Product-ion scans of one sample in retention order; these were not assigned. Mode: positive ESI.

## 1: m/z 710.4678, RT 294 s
228.245	8
258.243	7
313.089	10
394.183	8
395.828	8
425.989	9
437.193	100
438.195	18
439.192	11
500.786	7

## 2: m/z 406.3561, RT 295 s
114.092	40
132.066	37
172.109	35
190.030	37
282.902	37
293.034	35
300.293	100
301.290	49
334.391	35
344.321	51

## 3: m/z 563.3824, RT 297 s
171.937	4
173.985	5
184.074	8
306.236	4
401.666	4
440.202	4
451.165	5
488.128	4
552.867	4
563.374	100

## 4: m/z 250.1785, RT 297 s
87.019	34
131.089	37
180.944	34
190.922	37
198.932	57
205.070	36
216.942	89
230.912	32
234.952	100
241.108	37

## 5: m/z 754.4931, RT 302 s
174.936	13
177.033	16
201.068	16
340.280	100
341.285	13
437.183	15
437.209	13
489.812	16
601.081	13
698.952	15

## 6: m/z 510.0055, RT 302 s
236.911	50
264.112	58
296.255	100
342.101	55
350.901	58
374.855	49
400.069	52
426.842	58
454.309	54
479.544	52

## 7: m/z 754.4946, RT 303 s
184.070	17
340.281	100
341.290	22
437.206	26
438.200	17
439.192	15
550.905	18
594.783	18
595.788	19
653.709	14

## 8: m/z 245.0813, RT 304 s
97.054	52
98.976	59
110.974	100
116.001	58
136.073	53
136.958	55
174.971	55
180.932	49
210.945	58
219.085	51

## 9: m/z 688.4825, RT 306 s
168.182	8
185.092	8
187.100	8
274.274	100
275.278	29
288.916	8
296.257	13
318.356	9
429.844	7
685.417	8

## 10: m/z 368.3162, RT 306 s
102.089	31
118.087	46
245.860	33
298.074	39
302.877	31
314.859	41
334.315	33
352.321	100
353.327	40
368.312	37

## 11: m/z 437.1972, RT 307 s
130.053	7
216.030	9
264.126	7
303.123	11
336.026	7
350.895	7
351.029	7
360.867	7
421.216	8
437.193	100

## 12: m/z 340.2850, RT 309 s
131.003	11
131.084	9
143.081	11
181.127	11
183.172	10
240.233	41
282.902	9
297.940	9
309.129	9
340.281	100

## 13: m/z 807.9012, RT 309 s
422.702	37
447.025	41
528.432	39
616.950	100
617.967	34
618.962	36
632.973	46
634.952	59
635.984	38
636.966	58

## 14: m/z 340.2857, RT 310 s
111.041	91
123.015	82
199.110	80
228.191	73
240.257	98
242.061	67
242.923	79
286.257	100
300.893	89
320.948	76

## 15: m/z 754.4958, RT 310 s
340.280	100
340.334	4
341.285	22
437.192	20

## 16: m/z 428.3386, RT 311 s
133.060	100
135.082	60
217.160	62
302.348	64
324.861	66
333.816	60
340.863	56
352.883	61
367.323	53
385.099	57

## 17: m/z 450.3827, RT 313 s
142.084	9
173.932	9
176.130	13
239.265	10
300.148	8
344.315	100
345.319	23
346.319	9
388.333	10
450.378	43

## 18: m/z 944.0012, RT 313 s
432.421	25
529.206	31
621.395	28
737.310	27
740.473	36
814.166	28
816.654	39
827.088	38
834.305	40
943.989	100

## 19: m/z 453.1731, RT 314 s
171.937	22
175.913	22
282.186	28
312.847	23
344.315	100
345.316	37
345.345	20
359.871	34
450.380	33
451.247	21

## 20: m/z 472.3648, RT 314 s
56.953	17
241.983	13
333.871	15
354.667	12
362.823	13
380.456	17
411.125	14
415.346	15
430.801	15
472.359	100

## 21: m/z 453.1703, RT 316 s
224.094	28
238.128	30
300.293	100
301.293	55
331.900	30
332.861	28
388.342	60
389.349	34
450.376	63
451.384	31

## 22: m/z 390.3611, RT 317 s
132.121	9
146.119	18
149.140	10
194.132	9
227.288	9
269.199	10
284.296	45
328.319	100
329.326	11
390.355	37

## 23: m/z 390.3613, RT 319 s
76.981	10
140.972	11
206.914	11
240.264	10
258.966	11
284.291	34
328.322	100
329.328	31
334.824	12
390.357	41

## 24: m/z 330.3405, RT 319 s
150.113	100
214.781	64
234.953	49
235.945	54
270.283	51
271.291	57
272.886	49
310.074	55
312.293	53
312.326	67

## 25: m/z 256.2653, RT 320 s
125.093	17
148.114	19
171.075	17
175.023	21
191.941	17
216.930	26
234.162	22
235.937	28
237.932	17
256.262	100

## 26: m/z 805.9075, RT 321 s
317.081	40
446.025	50
462.030	23
488.014	26
614.950	31
614.975	25
616.958	100
617.955	30
618.946	75
634.974	27

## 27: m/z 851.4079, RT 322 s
303.124	9
427.238	10
437.194	100
438.203	11
482.655	10
670.620	11
696.710	9
714.535	10
771.688	10
808.133	9

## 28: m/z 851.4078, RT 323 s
249.123	20
349.224	19
434.458	13
437.194	100
438.198	25
439.201	23
624.940	16
723.704	14
754.928	13
793.118	16

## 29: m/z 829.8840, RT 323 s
197.950	35
437.185	87
438.200	49
636.963	39
638.934	90
639.929	38
656.962	36
705.679	47
827.868	38
829.882	100

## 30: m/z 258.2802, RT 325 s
124.987	56
127.004	37
138.061	40
145.016	99
172.065	42
180.085	45
193.041	56
234.944	100
236.946	39
252.952	53

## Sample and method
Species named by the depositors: Bryozoan and Tunicates
Acquired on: maXis
Preparation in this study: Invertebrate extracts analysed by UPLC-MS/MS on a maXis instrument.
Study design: Extracts of bryozoan and tunicate invertebrates from a reef were profiled by UPLC-MS/MS for molecular networking.
Sample: method: UPLC-MS/MS, maXis; material: invertebrate extract (bryozoan or tunicate)
Data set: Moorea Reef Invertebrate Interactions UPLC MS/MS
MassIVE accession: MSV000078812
